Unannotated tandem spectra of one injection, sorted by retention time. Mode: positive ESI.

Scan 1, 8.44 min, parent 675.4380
mz,intensity
109.064,57
123.081,58
127.111,64
139.075,67
171.098,112
227.129,63
277.175,117
279.152,66
305.167,97
317.175,58
333.202,60
349.208,58
363.215,56
401.234,87
421.258,74
435.309,58
463.298,64
519.297,73
617.361,66
672.440,147
673.429,949
675.438,999

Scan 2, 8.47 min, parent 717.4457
mz,intensity
183.101,81
227.126,83
295.151,80
305.168,55
308.295,55
319.223,57
377.226,95
391.245,72
401.227,187
403.240,56
417.231,84
419.245,155
421.215,65
423.197,55
503.325,63
517.306,57
531.338,75
531.367,77
657.397,67
714.453,273
715.475,777
717.445,999

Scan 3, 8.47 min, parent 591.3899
mz,intensity
163.110,17
249.146,14
253.192,15
263.161,17
291.155,15
293.133,17
293.169,20
317.172,28
320.196,18
335.218,16
393.350,22
403.285,15
411.362,999
412.365,293
413.373,60
429.373,41
545.339,14
588.386,32
588.553,27
589.379,250
589.422,291
591.388,252

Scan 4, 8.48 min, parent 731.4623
mz,intensity
165.091,74
183.103,55
189.113,55
207.096,56
227.124,80
249.153,65
261.146,57
277.185,62
333.176,55
335.179,62
347.190,58
361.197,72
391.210,62
417.221,88
417.265,59
419.240,85
435.237,64
529.348,67
547.358,113
728.446,225
729.455,716
731.469,999

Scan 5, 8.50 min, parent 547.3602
mz,intensity
125.096,18
149.096,13
151.075,12
193.118,22
235.130,22
249.108,21
249.147,28
259.166,14
275.160,25
277.178,13
305.174,18
307.260,14
361.234,17
401.234,33
402.237,17
403.239,22
431.278,20
544.324,18
544.363,17
545.347,270
545.399,303
547.360,999

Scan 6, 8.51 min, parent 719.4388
mz,intensity
125.094,59
137.094,56
153.090,74
171.100,64
193.119,57
227.128,57
249.150,65
251.169,70
308.293,151
319.216,58
401.226,59
402.228,50
419.237,184
521.344,57
529.326,68
534.356,60
545.353,49
561.348,55
563.377,49
716.443,257
716.473,295
717.455,999

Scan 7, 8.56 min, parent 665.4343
mz,intensity
125.097,80
135.117,49
149.093,63
163.074,65
165.086,50
193.120,78
195.100,60
196.104,49
223.093,58
249.147,47
251.125,57
307.193,45
311.293,91
317.169,48
347.221,73
363.213,67
547.353,147
548.366,52
662.398,168
662.434,318
663.432,967
665.439,999

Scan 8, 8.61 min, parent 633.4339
mz,intensity
109.101,33
119.083,28
147.116,35
191.108,32
291.154,34
317.169,62
319.189,30
319.227,32
321.208,31
321.238,60
329.157,28
333.165,236
334.171,59
335.180,76
335.215,30
365.227,29
431.251,28
447.343,32
630.366,41
630.410,106
631.416,999
633.438,634

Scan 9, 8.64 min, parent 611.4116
mz,intensity
81.071,40
99.043,41
109.064,47
125.095,44
153.089,42
167.106,69
183.061,38
183.101,41
193.085,72
193.122,41
207.098,55
275.165,42
283.265,85
309.165,41
315.155,49
317.170,91
318.180,41
439.362,37
493.336,36
608.383,195
609.400,350
611.409,999

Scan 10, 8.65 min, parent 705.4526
mz,intensity
125.099,50
139.072,50
149.093,58
161.094,57
165.090,48
171.103,67
191.106,58
263.162,59
275.195,60
321.241,50
347.218,49
349.195,75
363.212,60
407.244,78
477.282,56
531.350,49
545.349,67
547.319,48
701.465,52
702.452,210
703.435,642
705.454,999

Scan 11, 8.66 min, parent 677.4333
mz,intensity
123.044,56
149.092,74
151.116,64
179.108,54
193.118,82
249.146,106
321.167,67
333.165,106
335.181,69
335.224,55
347.218,83
363.212,76
365.228,58
375.215,67
377.194,68
491.331,85
512.430,90
519.339,56
533.346,59
561.353,56
674.439,289
675.439,999

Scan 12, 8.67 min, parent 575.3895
mz,intensity
115.077,37
195.102,36
203.140,35
249.115,35
259.168,35
263.164,115
265.141,42
275.125,47
275.161,43
277.140,76
295.149,46
305.170,58
319.223,53
335.219,67
337.236,51
365.263,35
459.310,45
531.384,36
572.360,76
572.401,92
573.375,470
575.391,999

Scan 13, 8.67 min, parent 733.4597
mz,intensity
99.043,70
133.102,58
153.091,69
163.075,53
227.127,51
235.136,55
251.124,69
333.162,77
335.181,87
377.226,59
417.219,98
433.221,166
437.216,56
455.233,52
461.271,65
477.312,51
575.360,88
689.443,55
729.457,59
729.488,70
730.456,355
731.469,999

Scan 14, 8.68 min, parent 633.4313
mz,intensity
107.085,45
123.043,39
135.117,37
137.134,51
140.067,34
165.089,41
175.150,34
193.157,34
209.112,34
315.154,39
317.169,80
319.187,35
333.166,324
334.171,85
335.185,83
363.217,36
475.293,35
515.371,40
531.362,38
630.404,202
631.418,999
633.434,999

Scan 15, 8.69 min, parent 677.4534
mz,intensity
167.105,58
179.107,51
193.120,53
225.075,69
227.128,46
263.159,54
289.181,73
293.174,81
319.194,63
321.168,76
347.215,106
349.196,50
377.195,76
403.219,52
417.221,48
419.234,47
463.321,45
559.380,47
563.359,47
674.426,209
675.444,999
677.455,819

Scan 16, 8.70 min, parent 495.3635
mz,intensity
81.069,41
85.102,34
95.087,34
121.101,48
125.058,33
133.100,35
135.079,51
135.114,42
139.080,31
147.113,36
155.105,33
179.107,38
183.100,38
207.137,40
211.093,549
212.096,64
227.134,33
239.126,32
449.323,102
492.336,183
493.347,984
495.362,999

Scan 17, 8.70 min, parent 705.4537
mz,intensity
133.100,53
153.089,52
167.105,106
189.112,57
191.103,65
227.127,67
267.118,54
295.173,57
325.211,54
333.161,66
349.200,64
407.253,54
487.300,61
519.325,68
519.384,55
547.354,110
663.421,55
687.442,57
702.443,292
703.446,747
703.472,878
705.450,999

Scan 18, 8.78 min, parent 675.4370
mz,intensity
121.102,56
149.056,51
165.091,79
200.951,58
261.142,66
277.171,76
305.170,50
317.173,97
321.208,51
347.179,50
349.168,74
363.214,69
401.233,60
405.224,67
463.296,59
515.373,62
519.319,56
559.355,52
561.336,67
672.428,79
673.440,688
675.442,999

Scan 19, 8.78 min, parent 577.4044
mz,intensity
107.088,38
109.101,40
123.082,38
149.096,44
162.979,39
180.990,58
191.108,44
244.981,64
262.997,128
263.162,151
267.119,51
291.156,50
305.171,42
319.223,65
321.237,42
323.222,43
335.219,68
339.251,42
561.417,39
574.378,174
575.391,837
577.403,999

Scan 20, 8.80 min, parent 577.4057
mz,intensity
139.074,31
147.114,32
153.053,32
180.990,95
195.101,57
219.002,45
235.000,45
244.983,48
249.109,35
262.995,180
263.161,77
264.159,34
265.141,31
279.154,56
291.187,30
319.055,39
335.215,43
337.228,44
507.369,30
574.388,203
575.391,556
577.405,999

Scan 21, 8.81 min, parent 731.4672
mz,intensity
135.114,55
139.074,66
163.109,52
193.119,101
221.078,89
246.149,56
293.180,52
317.213,81
349.161,62
419.242,55
431.210,62
433.215,72
447.277,53
449.319,65
461.295,57
509.380,57
516.288,61
617.369,55
714.446,56
728.446,324
729.461,772
731.467,999

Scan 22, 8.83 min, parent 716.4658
mz,intensity
125.097,30
171.099,41
179.103,40
227.126,52
245.139,32
305.162,35
373.192,30
373.232,32
375.251,29
389.233,34
401.228,81
417.231,121
418.229,46
419.236,54
419.274,30
429.264,34
431.274,40
599.354,36
655.421,34
713.459,278
714.465,102
716.460,999

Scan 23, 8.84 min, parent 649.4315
mz,intensity
123.081,49
140.066,56
173.131,58
245.147,61
277.142,51
319.151,49
319.187,64
333.171,57
335.182,104
346.221,49
347.179,60
347.217,66
349.226,55
351.185,55
503.309,50
505.317,49
530.361,56
531.366,110
629.395,61
646.437,238
647.433,999
649.427,797

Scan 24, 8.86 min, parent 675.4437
mz,intensity
105.072,26
123.040,29
127.076,29
133.104,28
161.132,40
165.090,27
177.086,28
235.137,28
265.136,25
305.176,37
317.178,44
323.188,27
345.201,26
349.157,25
353.183,32
401.232,26
515.365,31
672.434,999
672.935,885
673.437,629
673.942,98
675.449,611

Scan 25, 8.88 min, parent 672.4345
mz,intensity
95.047,29
107.089,35
125.094,28
133.084,31
149.131,27
151.114,40
153.090,54
159.079,30
161.101,34
227.130,36
247.129,29
261.146,33
319.191,39
349.164,37
349.202,36
377.228,27
401.224,42
515.331,28
669.403,112
669.445,149
670.428,112
672.435,999

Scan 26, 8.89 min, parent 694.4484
mz,intensity
95.087,75
123.039,49
140.069,86
155.108,46
167.104,54
201.130,46
227.124,72
235.131,48
282.280,47
311.295,54
335.182,51
343.225,56
347.217,49
391.241,53
393.226,56
401.237,49
403.257,48
533.347,50
551.382,56
691.489,973
692.473,358
694.445,999

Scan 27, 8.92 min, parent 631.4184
mz,intensity
109.102,35
161.097,26
181.084,30
191.105,42
193.123,45
223.130,24
291.156,25
317.176,30
321.236,32
333.166,192
335.180,47
335.215,27
359.219,32
425.343,26
473.322,26
485.288,25
515.360,38
628.408,999
628.909,742
629.409,620
629.913,102
631.419,737

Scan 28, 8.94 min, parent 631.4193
mz,intensity
149.058,33
157.101,40
183.100,34
233.116,30
241.165,30
249.145,33
307.148,34
317.170,56
331.151,51
333.170,329
334.169,43
335.183,55
353.188,31
359.215,39
425.335,29
513.354,50
516.374,43
628.406,996
628.908,665
629.407,834
629.911,98
631.418,999

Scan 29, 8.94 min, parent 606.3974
mz,intensity
123.040,28
149.133,25
165.091,31
183.099,40
185.135,26
195.098,26
227.126,25
249.145,29
263.163,48
305.171,55
307.153,26
307.185,26
317.172,61
321.238,28
333.167,26
363.254,26
365.269,28
487.297,29
545.391,35
603.434,423
604.429,208
606.397,999

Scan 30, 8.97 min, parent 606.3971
mz,intensity
140.066,23
207.102,23
249.118,23
249.151,24
251.125,25
263.160,62
277.140,29
283.263,34
305.135,24
305.174,77
307.151,51
307.186,33
317.173,23
319.226,27
347.202,24
365.265,22
487.303,57
489.306,23
491.328,23
603.428,337
604.439,188
606.396,999

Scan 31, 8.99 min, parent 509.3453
mz,intensity
83.084,24
95.088,31
97.064,27
109.099,41
123.040,23
123.115,26
133.103,28
149.096,30
153.049,33
165.133,25
175.116,24
179.062,23
189.164,29
197.077,30
237.112,28
253.102,61
257.248,36
313.275,48
506.349,107
507.331,222
507.362,341
509.344,999

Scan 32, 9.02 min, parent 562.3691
mz,intensity
195.098,63
207.100,99
233.112,91
235.132,178
261.146,168
263.161,100
281.298,153
282.280,332
283.279,71
299.301,113
309.325,131
310.307,383
311.314,64
327.333,77
411.363,88
412.369,90
505.353,79
559.130,400
559.394,377
560.133,547
560.403,178
562.371,999

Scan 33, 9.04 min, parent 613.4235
mz,intensity
109.100,19
121.100,16
125.095,16
149.131,19
151.112,16
165.091,19
167.104,21
195.100,27
269.191,37
283.263,38
315.155,41
317.171,357
318.176,62
319.188,31
319.224,21
409.349,58
425.340,16
427.355,240
428.364,46
610.402,20
611.401,77
613.428,999

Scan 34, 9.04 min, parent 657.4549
mz,intensity
119.086,27
140.066,27
153.091,34
193.120,22
207.136,20
227.125,33
249.109,30
305.166,23
317.173,35
333.170,32
335.182,34
345.208,21
347.210,24
359.218,32
361.201,44
389.223,26
425.345,38
441.277,22
455.360,21
654.448,79
655.438,129
657.452,999

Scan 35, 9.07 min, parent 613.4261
mz,intensity
81.071,23
135.119,18
153.094,21
161.132,20
167.107,23
195.103,19
219.130,18
233.112,18
267.173,18
269.184,18
283.259,34
311.144,18
315.154,37
317.173,647
318.179,50
319.223,44
427.358,91
428.361,26
610.378,26
610.433,33
611.425,75
613.426,999

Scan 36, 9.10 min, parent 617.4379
mz,intensity
289.943,40
290.927,44
317.173,999
318.176,305
319.186,79
331.955,88
333.949,46
351.958,71
393.971,188
413.975,95
415.969,71
427.359,44
455.990,155
457.987,54
475.997,105
477.991,255
494.007,31
540.005,775
558.016,222
614.419,114
615.420,294
617.436,654

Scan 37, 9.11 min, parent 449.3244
mz,intensity
111.081,77
123.079,55
193.080,93
267.118,55
447.267,66
447.314,138
449.321,999

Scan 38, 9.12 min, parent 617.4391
mz,intensity
269.934,40
287.946,41
289.944,62
317.172,999
318.175,203
319.187,45
331.953,47
351.960,71
393.972,138
413.980,89
415.975,68
427.358,59
455.987,91
457.981,41
475.995,150
477.989,163
540.005,570
551.390,30
558.018,147
614.411,64
615.426,123
617.436,441

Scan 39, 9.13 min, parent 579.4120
mz,intensity
149.135,23
189.114,32
223.094,27
233.074,30
237.159,22
249.141,23
265.101,36
275.163,24
277.142,29
289.105,25
313.274,63
323.178,23
337.241,22
463.300,27
477.285,23
521.356,23
523.361,27
545.344,190
546.339,52
576.395,287
577.407,919
579.420,999

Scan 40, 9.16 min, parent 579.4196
mz,intensity
127.074,23
151.074,20
165.089,22
207.099,30
211.089,23
223.137,23
231.131,22
233.075,45
249.147,21
251.126,28
255.118,20
295.155,20
321.246,23
323.177,21
449.322,20
523.359,35
545.347,166
546.348,68
576.353,43
576.394,192
577.407,644
579.420,999

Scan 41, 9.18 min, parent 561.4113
mz,intensity
165.089,51
233.113,999
234.117,141
235.129,92
261.147,77
263.159,155
265.255,50
281.136,55
281.298,50
282.277,167
299.305,51
309.324,70
310.312,216
319.188,58
321.239,131
327.337,81
349.271,47
351.286,259
558.383,62
559.130,66
559.393,386
561.406,979

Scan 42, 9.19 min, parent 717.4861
mz,intensity
125.094,37
167.106,44
251.125,46
277.183,42
321.234,62
333.200,51
401.233,106
403.245,42
415.210,95
417.227,326
418.225,74
419.245,77
433.262,40
437.338,38
461.289,41
533.385,42
661.464,40
673.441,38
697.423,45
714.451,189
715.473,999
717.483,981

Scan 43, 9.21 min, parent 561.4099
mz,intensity
123.043,84
233.113,776
234.116,209
235.129,215
261.147,188
263.162,497
264.165,90
281.138,88
281.300,103
282.278,353
299.302,89
309.324,79
310.312,499
321.239,104
327.336,86
349.272,183
351.284,296
559.132,162
559.355,243
559.396,648
559.522,139
561.408,999

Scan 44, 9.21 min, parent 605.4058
mz,intensity
69.071,50
121.098,47
151.111,43
249.146,63
263.161,48
305.135,47
305.172,147
306.173,63
327.227,41
347.222,61
349.166,44
351.179,59
363.204,41
363.262,75
365.264,74
449.325,59
450.322,48
571.357,41
602.417,123
603.388,416
603.424,537
605.401,999

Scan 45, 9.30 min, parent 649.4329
mz,intensity
99.081,52
123.080,61
183.114,62
191.104,56
211.100,56
211.142,52
233.113,62
291.156,60
293.173,61
346.210,79
347.219,136
348.220,61
349.201,97
397.346,103
415.362,103
425.339,50
443.350,80
477.347,83
531.329,74
646.437,267
647.445,841
649.436,999

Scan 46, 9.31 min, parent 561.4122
mz,intensity
233.114,406
235.128,62
249.144,49
253.151,44
261.149,61
263.161,999
264.164,181
265.137,56
281.298,63
282.280,276
299.305,84
307.158,40
310.310,332
321.240,60
349.269,613
350.273,118
351.285,42
558.391,43
559.135,57
559.396,549
559.518,43
561.411,655

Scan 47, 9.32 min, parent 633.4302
mz,intensity
151.111,44
193.084,53
239.091,48
263.160,59
271.118,50
283.269,60
293.144,50
305.171,128
317.171,191
318.178,63
327.224,47
333.166,94
333.209,62
335.179,68
347.219,58
349.168,55
351.180,44
425.339,49
461.316,44
630.412,166
631.416,788
633.435,999

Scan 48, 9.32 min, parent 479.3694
mz,intensity
105.070,52
123.039,53
221.112,51
223.129,999
224.134,126
476.340,54
477.346,206

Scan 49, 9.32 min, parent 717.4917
mz,intensity
95.051,48
135.078,53
149.096,45
163.070,56
165.091,55
177.086,47
181.079,45
295.162,48
333.174,68
375.215,56
401.234,57
415.214,65
417.224,329
418.222,100
437.234,43
447.264,49
659.445,44
699.487,54
714.464,192
715.356,47
715.471,951
717.487,999

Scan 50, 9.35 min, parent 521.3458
mz,intensity
95.086,63
123.041,240
151.033,66
159.079,70
177.088,81
179.068,106
193.084,96
223.094,65
237.111,77
241.105,64
263.169,66
365.263,108
477.352,65
479.273,244
501.379,71
503.370,64
518.350,113
519.363,999
521.346,367

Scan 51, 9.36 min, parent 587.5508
mz,intensity
121.101,20
123.042,23
125.061,27
135.081,26
175.074,23
181.082,37
191.110,20
209.079,30
209.152,22
261.146,107
291.194,27
301.150,20
317.171,24
333.167,52
334.157,21
335.182,42
349.271,32
558.021,20
585.291,26
585.384,70
585.416,58
587.548,999

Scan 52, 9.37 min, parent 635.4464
mz,intensity
161.133,40
165.091,65
167.108,37
181.085,42
207.135,34
263.159,55
277.137,59
283.259,55
307.190,37
311.290,141
317.169,58
318.178,62
335.185,37
351.176,73
447.312,54
589.416,34
615.418,51
617.395,35
632.419,199
632.453,185
633.434,899
635.447,999

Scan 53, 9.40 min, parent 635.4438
mz,intensity
133.101,30
149.095,27
263.124,30
277.142,44
283.263,81
305.135,27
307.150,34
311.294,99
317.171,34
318.174,40
333.204,32
335.185,28
349.158,30
447.338,61
448.327,47
477.352,31
577.407,31
589.414,36
632.422,144
633.338,34
633.434,886
635.446,999

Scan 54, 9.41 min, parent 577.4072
mz,intensity
119.086,39
123.080,30
149.135,42
151.114,30
189.090,30
195.101,33
205.121,32
207.100,39
209.118,40
233.111,138
277.137,52
281.243,36
431.280,39
574.378,62
574.444,36
575.396,803
577.407,999

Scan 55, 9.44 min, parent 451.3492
mz,intensity
95.083,153
109.100,150
121.100,101
133.101,97
137.130,93
159.119,127
187.146,153
201.162,253
377.284,90
449.323,999

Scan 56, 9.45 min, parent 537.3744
mz,intensity
95.050,106
99.043,130
123.041,106
149.096,61
163.110,73
165.087,58
177.087,75
181.046,54
195.099,62
235.096,58
249.110,66
313.272,91
534.389,219
535.389,789
537.379,999

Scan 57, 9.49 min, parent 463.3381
mz,intensity
95.087,49
123.082,40
125.057,57
145.099,41
149.096,116
165.090,42
191.104,82
209.116,206
423.322,171
424.324,73
461.325,110
463.340,999

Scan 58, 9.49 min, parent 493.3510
mz,intensity
83.050,29
109.064,29
123.114,23
135.117,45
145.102,31
149.096,38
163.108,25
191.109,29
195.101,40
209.114,25
249.110,32
490.361,74
491.293,30
491.342,66
491.365,78
493.349,999

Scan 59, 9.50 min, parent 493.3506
mz,intensity
85.102,27
95.085,38
109.064,46
119.085,62
149.096,29
163.111,40
173.098,40
191.105,80
195.136,29
209.118,44
490.363,41
491.273,39
491.330,95
491.374,66
493.350,999

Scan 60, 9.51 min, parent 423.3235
mz,intensity
99.080,49
123.038,46
177.091,46
321.143,46
323.225,56
421.190,66
421.232,179
423.324,999

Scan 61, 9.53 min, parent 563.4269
mz,intensity
233.114,33
249.108,43
261.141,31
263.161,999
264.164,172
277.142,52
281.133,39
281.297,83
282.279,490
283.281,69
299.306,138
307.187,57
309.329,88
310.310,536
311.315,93
323.255,83
327.335,98
387.250,65
560.395,80
561.382,386
561.407,424
563.426,557

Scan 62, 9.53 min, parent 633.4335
mz,intensity
135.117,34
165.090,24
235.094,24
283.264,43
305.171,25
311.305,24
317.170,45
318.181,24
329.242,25
331.163,25
333.168,39
349.163,28
351.172,30
387.259,28
477.360,33
515.326,30
577.406,26
617.437,30
630.400,97
630.447,62
631.418,312
633.435,999

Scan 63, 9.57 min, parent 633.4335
mz,intensity
140.069,16
209.078,20
263.124,22
283.259,20
317.170,27
329.240,38
333.173,32
347.149,15
349.162,59
351.178,45
375.216,15
377.197,16
477.360,37
478.355,17
519.362,19
573.409,18
589.433,16
615.428,25
617.437,18
630.440,47
631.421,248
633.434,999

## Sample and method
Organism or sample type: Homo sapiens
Mass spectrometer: maXis
Preparation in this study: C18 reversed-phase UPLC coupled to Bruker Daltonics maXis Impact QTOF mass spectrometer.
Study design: Human fecal samples analysed by untargeted LC-MS metabolomics.
Material: feces
Method: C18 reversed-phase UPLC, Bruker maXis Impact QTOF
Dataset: ONR - Human- QTOF
Keywords: human, fecal
